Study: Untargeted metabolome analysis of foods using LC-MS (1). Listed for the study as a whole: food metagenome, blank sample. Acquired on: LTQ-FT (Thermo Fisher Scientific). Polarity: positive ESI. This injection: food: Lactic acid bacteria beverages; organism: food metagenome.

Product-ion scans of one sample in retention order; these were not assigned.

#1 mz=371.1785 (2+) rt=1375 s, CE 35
INTENSE (33-100%) at m/z 248.2078 281.0748 362.1703.
MODERATE (8-33%) at m/z 263.1986 271.9679 290.0431 353.2145 417.3174 561.4771.
FAINT (0-8%) at m/z 162.7285 245.2185 259.1546 267.2360 281.7111 288.9986 322.2901 325.6883 326.5836 337.4457 338.1075 344.1204 352.5793 354.1862 356.6877 359.3912 363.1663 364.0107 367.8130 418.5628 469.8670 495.1582 499.2186 525.4931 543.6576 562.5111 579.3738.

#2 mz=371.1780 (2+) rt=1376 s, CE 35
INTENSE (33-100%) at m/z 281.0430 362.0055 362.6483.
MODERATE (8-33%) at m/z 248.2820 272.1272 281.6441 352.8960 417.3686 561.5493.
FAINT (0-8%) at m/z 147.0606 173.4042 176.9160 217.2100 244.9502 258.7115 263.2610 279.0507 288.9669 289.9348 308.6314 337.7394 349.4402 354.1720 363.2791 364.1624 418.1647 429.1726 441.3951 450.8843 455.9725 464.6236 495.0944 499.5025 526.3550 562.2205 579.3659.

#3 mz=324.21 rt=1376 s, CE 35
INTENSE (33-100%) at m/z 268.1882.
FAINT (0-8%) at m/z 212.1298 306.0710.

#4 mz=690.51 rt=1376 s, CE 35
INTENSE (33-100%) at m/z 474.3405 476.2799 648.5298 654.2001 672.3542 677.7767 680.8920.
MODERATE (8-33%) at m/z 251.0756 366.2905 444.4555 463.9479 540.4240 555.0156 579.6118 581.9088 595.7645 607.8198 609.0364 613.8534 625.0871 642.3728 682.2941.
FAINT (0-8%) at m/z 270.3241 377.0726 477.7980 492.7116 516.3220 605.5211 651.3818 673.7143.

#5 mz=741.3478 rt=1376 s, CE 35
INTENSE (33-100%) at m/z 417.2975 460.3846 544.4142 723.6400 724.4302.
MODERATE (8-33%) at m/z 347.1470 357.1982 418.1132 441.4787 459.3338 507.4991 526.3926 550.0179 551.3823 610.4197 661.2464 689.3987 705.4328 706.4694 707.3314.
FAINT (0-8%) at m/z 225.0771 339.3477 356.3141 413.1562 424.4644 436.4083 437.3605 445.0191 484.3760 508.3958 509.3511 579.4557 592.4619 593.5663 642.1968 646.6082.

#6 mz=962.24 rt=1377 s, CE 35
INTENSE (33-100%) at m/z 728.4104 866.0007 895.6725 944.2478.
MODERATE (8-33%) at m/z 913.0964.

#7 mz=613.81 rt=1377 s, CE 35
INTENSE (33-100%) at m/z 288.9534 451.0502 595.1368 600.9338 604.6015.
MODERATE (8-33%) at m/z 225.2172 244.1729 329.2283 343.3127 433.3206 486.2674 523.2107 531.0380 577.3106 596.1876 597.5488.
FAINT (0-8%) at m/z 220.9694.

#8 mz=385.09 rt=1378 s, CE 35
INTENSE (33-100%) at m/z 295.0232 348.9107 367.0245.
MODERATE (8-33%) at m/z 252.1657 276.9755 306.9533 324.9597 330.7421 376.2564.
FAINT (0-8%) at m/z 237.2148 253.2622 258.9796 265.1298 300.9221 319.1595 337.1367 340.0728 366.2598 372.7071 374.3336.

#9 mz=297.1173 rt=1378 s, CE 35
INTENSE (33-100%) at m/z 243.0627 261.1264 279.0500.
MODERATE (8-33%) at m/z 207.1673 224.9001 236.9793 251.0429 288.2567.
FAINT (0-8%) at m/z 110.9730 145.1062 152.9529 180.8754 182.9357 201.1750 204.8605 233.1892 249.1011 252.1263 252.9879 255.0115 256.0558 281.1315.

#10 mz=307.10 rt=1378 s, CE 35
INTENSE (33-100%) at m/z 271.0298 289.0725.
MODERATE (8-33%) at m/z 225.2383 241.0639 243.0226 261.1547 276.9022 279.1933 297.8363.
FAINT (0-8%) at m/z 144.9286 165.0363 169.1425 175.1912 181.0164 183.2296 193.2461 198.9288 201.1504 205.0306 211.1744 215.0412 217.0148 219.1800 222.8761 226.1699 229.0066 233.2012 235.2322 244.3067 246.9509 253.0129 259.0879 260.2739 264.9133 266.0811 272.2758.

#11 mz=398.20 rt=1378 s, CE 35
INTENSE (33-100%) at m/z 380.2397.
MODERATE (8-33%) at m/z 195.1632 381.2583.
FAINT (0-8%) at m/z 194.0550 238.1255 254.2171 308.1100 332.2560 344.2513 360.8701 361.7278 371.2422 386.3896 389.0954.

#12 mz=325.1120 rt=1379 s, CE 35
INTENSE (33-100%) at m/z 268.1487 269.1586.
MODERATE (8-33%) at m/z 270.9894 288.8412 307.0020.
FAINT (0-8%) at m/z 162.9225 212.0864 213.0587 223.0418 228.8640 247.0398 253.1826 258.7400 297.3060.

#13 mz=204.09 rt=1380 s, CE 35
INTENSE (33-100%) at m/z 113.9033 126.0328 143.9381 168.0230 186.0452.
MODERATE (8-33%) at m/z 95.9600 126.9631 137.9841 144.8972 156.0272.
FAINT (0-8%) at m/z 67.9729 83.9795 84.9486 97.0429 97.9209 110.0290 149.9875 157.9950 162.1015 162.9526 173.9827 183.0795 187.0412.

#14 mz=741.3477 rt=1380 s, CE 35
INTENSE (33-100%) at m/z 544.3318 723.5110 724.4717.
MODERATE (8-33%) at m/z 401.4346 418.5055 459.3823 460.5381 525.8927 526.5079 543.3692 580.5306 705.9777 706.5931 707.5461.
FAINT (0-8%) at m/z 287.2419 347.1102 357.2114 383.3349 399.2318 400.2611 413.3779 417.3415 436.2229 466.2616 468.2263 479.4311 484.2932 491.3319 508.3700 579.5237 611.5528 628.3704 629.6451 647.4512 688.1491 709.1935.

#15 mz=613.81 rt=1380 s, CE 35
INTENSE (33-100%) at m/z 420.1856 443.3032 597.4448.

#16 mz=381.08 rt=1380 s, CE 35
INTENSE (33-100%) at m/z 195.1602 327.2298 363.1494 367.7233 371.9833.
MODERATE (8-33%) at m/z 177.0670 185.0142 196.1755 226.1528 250.9606 271.9956 281.9599 283.2796 290.0512 299.1935 306.3443 308.3170 318.1256 321.3138 332.2666 334.9305 344.1407 345.2700 349.1218 351.1195 362.1395 364.3220 371.3628.
FAINT (0-8%) at m/z 186.1111 201.0509 231.0266 276.1169 288.3354 337.2004 340.1146 346.1515.

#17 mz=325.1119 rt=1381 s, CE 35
INTENSE (33-100%) at m/z 268.1431 269.2366 288.8877.
MODERATE (8-33%) at m/z 258.9672 270.9457 307.1475.
FAINT (0-8%) at m/z 127.0478 162.8366 184.1340 199.2007 211.2085 212.2126 213.2166 223.1399 229.0608 234.9852 240.9638 243.1247 246.8425 252.9538 258.1454 262.1839 279.0109 308.1347 315.8502.

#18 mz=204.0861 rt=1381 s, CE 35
INTENSE (33-100%) at m/z 113.9930 125.8977 143.9146 167.9764 185.9819.
MODERATE (8-33%) at m/z 95.9479 126.9584 138.0053 145.0654 150.0068 155.9201.
FAINT (0-8%) at m/z 60.0652 85.0059 96.9864 108.8998 109.9185 162.1359 163.0668 187.0460.

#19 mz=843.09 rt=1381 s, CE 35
INTENSE (33-100%) at m/z 377.9680 401.1677 671.6530 762.7532 794.1448 806.9371.
MODERATE (8-33%) at m/z 526.0604 679.6414 729.3218 734.7226 830.2574.

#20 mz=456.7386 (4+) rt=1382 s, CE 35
INTENSE (33-100%) at m/z 443.5328 447.9728 542.9365 548.8495 554.8301.
MODERATE (8-33%) at m/z 402.9951 407.4110 412.0225 416.4457 536.9308.
FAINT (0-8%) at m/z 144.9568 370.4805 374.9641 375.8177 391.1596 395.4940 398.4282 413.1091 414.1247 420.4528 428.8506 438.2773 438.9596 449.1529 453.9081 454.8310 483.0880 488.8939 494.8712 500.8250 520.9525 525.0536 530.8441 553.4370 555.5609 557.5197.

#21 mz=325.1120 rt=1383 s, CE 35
INTENSE (33-100%) at m/z 268.1597.
MODERATE (8-33%) at m/z 269.2536 288.9785.
FAINT (0-8%) at m/z 162.8110 212.0965 252.9757 270.9198 307.0134.

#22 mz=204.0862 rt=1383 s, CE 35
INTENSE (33-100%) at m/z 113.8822 125.9981 144.0387 167.9172 185.9952.
MODERATE (8-33%) at m/z 95.9626 137.9961 144.9542 156.0122.
FAINT (0-8%) at m/z 59.9679 84.9758 96.9471 107.9814 109.0041 109.9828 114.9960 121.9896 126.9991 149.9941 162.0213 187.0615.

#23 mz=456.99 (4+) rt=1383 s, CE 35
INTENSE (33-100%) at m/z 448.0154 542.9896 548.8768 555.0967.
MODERATE (8-33%) at m/z 402.9606 412.0360 416.4617 443.6145 501.0338 536.9218.
FAINT (0-8%) at m/z 378.7083 391.3592 395.5101 396.7800 398.5588 407.2879 407.8905 413.0994 415.8165 435.9596 438.3304 439.1678 445.7155 448.9856 450.0490 464.9586 483.3469 489.0620 495.0928 497.0569 515.1570 527.0239 544.1029 549.9881 554.4871 1819.1501.

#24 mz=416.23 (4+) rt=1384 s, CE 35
INTENSE (33-100%) at m/z 371.4129 402.9042 407.3978 482.9001 488.9347 494.8012 500.7769.
MODERATE (8-33%) at m/z 366.8433 375.8897 408.1728 473.9916 476.8987.
FAINT (0-8%) at m/z 144.9457 337.1312 338.6144 350.3432 353.2975 357.8974 379.9679 391.0362 395.5992 398.1345 404.3970 409.0826 441.1310 444.7269 446.8277 448.9181 454.5315 460.9341 466.7127 472.8151 488.3158 506.1906 512.2974 549.2252.

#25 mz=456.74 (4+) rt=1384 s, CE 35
INTENSE (33-100%) at m/z 447.8779 542.8986 548.8865 554.8959.
MODERATE (8-33%) at m/z 403.0081 407.4443 411.8610 416.3895 443.3723 536.8951.
FAINT (0-8%) at m/z 144.8851 293.1072 371.4941 374.5641 376.1588 398.6974 408.4825 417.5515 436.1525 438.2537 439.1203 444.3513 445.2791 446.6953 449.0507 488.9805 494.8992 500.4728 501.0729 508.8709 520.6567 525.0281 526.8981 530.7155 531.5161 549.9525.

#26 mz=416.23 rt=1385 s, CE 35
INTENSE (33-100%) at m/z 407.4304.
MODERATE (8-33%) at m/z 375.8227 402.9289.
FAINT (0-8%) at m/z 144.9420 254.1212 290.2630 326.1520 344.0291 354.8306 357.8235 362.4092 367.0135 380.1877 391.1150 392.4402 393.2994 398.1659 400.7863 404.4716 405.3837 409.9375.

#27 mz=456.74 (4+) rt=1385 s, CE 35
INTENSE (33-100%) at m/z 447.9312 542.8386 548.8317 554.8454.
MODERATE (8-33%) at m/z 402.9684 407.5362 411.8764 416.2557 443.4777 536.8989.
FAINT (0-8%) at m/z 371.4085 394.2571 395.4115 408.5122 420.3621 434.7472 438.9515 445.2348 449.0711 461.0283 466.8421 473.1767 483.1519 494.8363 498.8339 500.8316 502.9062 525.0026 526.9379 528.1459 530.9345 543.9490 557.6855 603.0857 1662.7888 1807.5997.

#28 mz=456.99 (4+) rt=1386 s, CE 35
INTENSE (33-100%) at m/z 448.0196 542.8681 548.9576 554.9026.
MODERATE (8-33%) at m/z 407.5745 411.9517 443.5105 536.8624.
FAINT (0-8%) at m/z 375.8383 391.0244 395.4381 398.6754 402.9809 416.0455 416.6734 417.4764 436.1045 438.1244 439.2863 444.3292 445.2509 446.8535 448.7955 449.6794 482.8498 488.6948 495.0754 500.9880 514.4792 520.9702 525.2864 526.8239 531.1293 555.6144 557.9182 560.2875.

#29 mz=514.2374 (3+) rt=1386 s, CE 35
INTENSE (33-100%) at m/z 442.3674 454.4638 502.4976 663.2253 671.9688.
MODERATE (8-33%) at m/z 432.4384 448.2974 460.4122 490.1822 496.2073 501.6762 609.0067 648.0321 680.8355 689.9183.
FAINT (0-8%) at m/z 409.8886 453.7285 459.5981 467.7435 475.9728 476.8300 479.3022 480.4359 484.1297 485.0018 486.3664 503.6802 579.3343 615.2085 616.6420 641.0822 654.1346 662.4728 681.4609 689.0266 690.6759.

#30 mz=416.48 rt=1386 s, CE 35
INTENSE (33-100%) at m/z 371.3542 402.9874.
MODERATE (8-33%) at m/z 366.9702 376.2979 379.7650 395.2827 398.8565 409.0033.
FAINT (0-8%) at m/z 126.9375 146.0567 162.9960 269.1204 286.2380 304.3572 306.0515 333.7315 334.3546 336.7096 347.3932 353.8120 354.8594 356.4192 358.0550 372.0697 380.3875 384.1198 392.3947 397.9826 400.1121 400.7779 403.8217 410.1115 410.8509 412.4378 413.0445.

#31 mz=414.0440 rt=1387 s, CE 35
INTENSE (33-100%) at m/z 324.0178 396.2538.
MODERATE (8-33%) at m/z 252.0740 294.0139 377.4563 378.0823 404.8552.
FAINT (0-8%) at m/z 179.9857 186.9436 212.1740 228.0476 253.0840 264.2276 284.2735 300.8720 302.3115 306.0858 309.1606 337.2928 339.3488 353.9379 360.0759 366.1848 369.3954 371.3163 384.0236 386.8618 388.7939 399.9102 406.3371.

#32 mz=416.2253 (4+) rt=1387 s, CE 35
INTENSE (33-100%) at m/z 407.5464 488.8779 495.0149 500.8920.
MODERATE (8-33%) at m/z 367.1279 371.4383 375.8436 403.0789 483.0858.
FAINT (0-8%) at m/z 304.2018 329.5056 333.9905 355.1464 362.4163 376.4660 392.0615 395.4189 398.4272 400.3663 401.6242 404.1648 408.9896 410.1129 411.4171 441.1916 446.7534 450.5911 455.0909 467.2151 471.1935 472.9514 474.2392 476.8425 482.4699 501.5308 505.5951.

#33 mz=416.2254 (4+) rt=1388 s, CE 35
INTENSE (33-100%) at m/z 407.4435 488.8259 494.8254 500.7031.
MODERATE (8-33%) at m/z 362.3887 371.4746 375.8802 402.9485 482.9029.
FAINT (0-8%) at m/z 338.1761 350.3275 355.0771 357.9662 366.8822 367.7975 369.8327 394.0490 395.3886 398.3272 399.4189 403.9438 405.0124 408.4182 409.6965 414.5455 446.7816 454.9091 462.6107 464.5998 466.9792 470.7188 472.8656 474.0777 476.8742 506.2805 512.1120.

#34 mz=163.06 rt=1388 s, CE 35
INTENSE (33-100%) at m/z 116.9111 144.8813.
MODERATE (8-33%) at m/z 126.9754 134.9362.
FAINT (0-8%) at m/z 85.0491 96.9343 98.8610 102.8871 106.9001.

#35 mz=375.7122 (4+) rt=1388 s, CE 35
INTENSE (33-100%) at m/z 366.8896 434.7599 440.7701 446.8172.
MODERATE (8-33%) at m/z 330.8862 335.3558 362.4767 428.8565.
FAINT (0-8%) at m/z 144.8725 297.9802 321.8336 333.6382 353.4583 355.0910 357.2123 358.0035 359.2733 364.4539 368.0275 392.7819 396.7997 418.6890 588.7043.

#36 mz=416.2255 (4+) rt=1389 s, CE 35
INTENSE (33-100%) at m/z 371.4866 407.4278 488.9055 494.9822 500.8888.
MODERATE (8-33%) at m/z 367.0307 375.8448 398.5436 402.8764 408.4561 477.0677 482.8033.
FAINT (0-8%) at m/z 126.7051 162.9001 304.2861 341.0166 354.9050 358.1846 394.3537 395.3394 399.4466 400.1598 404.3927 429.3500 432.8872 438.7964 446.5842 459.0553 460.9056 467.4510 472.9164 475.1164 483.5330 489.5336 693.4902 826.2417.

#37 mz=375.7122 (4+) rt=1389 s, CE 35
INTENSE (33-100%) at m/z 366.8931 434.7631 440.8210 446.8723.
MODERATE (8-33%) at m/z 330.7895 335.3803 362.4555.
FAINT (0-8%) at m/z 144.7878 321.9706 326.5594 354.9610 357.0033 357.9545 358.7848 367.8700 392.7096 418.8177 422.8630 428.7724.

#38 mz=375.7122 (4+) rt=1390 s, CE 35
INTENSE (33-100%) at m/z 366.9234 440.8248 446.8658.
MODERATE (8-33%) at m/z 331.0142 335.3867 362.4749 434.8458.
FAINT (0-8%) at m/z 144.9171 326.2924 354.9426 357.8573 392.7155 396.6928 419.0630 428.8586 435.5718 441.4788.

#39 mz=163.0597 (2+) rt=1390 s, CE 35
INTENSE (33-100%) at m/z 116.8880 144.8996.
MODERATE (8-33%) at m/z 126.9581 134.8504.
FAINT (0-8%) at m/z 84.9682 96.9100 99.0413 102.9001 106.9356 114.8839 133.2565 142.3727.

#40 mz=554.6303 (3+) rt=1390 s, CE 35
INTENSE (33-100%) at m/z 542.8456.
MODERATE (8-33%) at m/z 472.8563 482.7999 536.7870.
FAINT (0-8%) at m/z 434.8176 440.7521 446.7165 454.8781 460.9464 464.4329 465.1910 466.8369 469.2585 470.7661 476.8604 488.9276 494.9633 500.7932 502.7978 508.7591 515.0125 518.3043 519.2685 520.8755 523.1707 524.7657 526.7706 530.9344 536.0634 537.6017 543.6383 544.9885 679.3762 741.6600 750.5915.
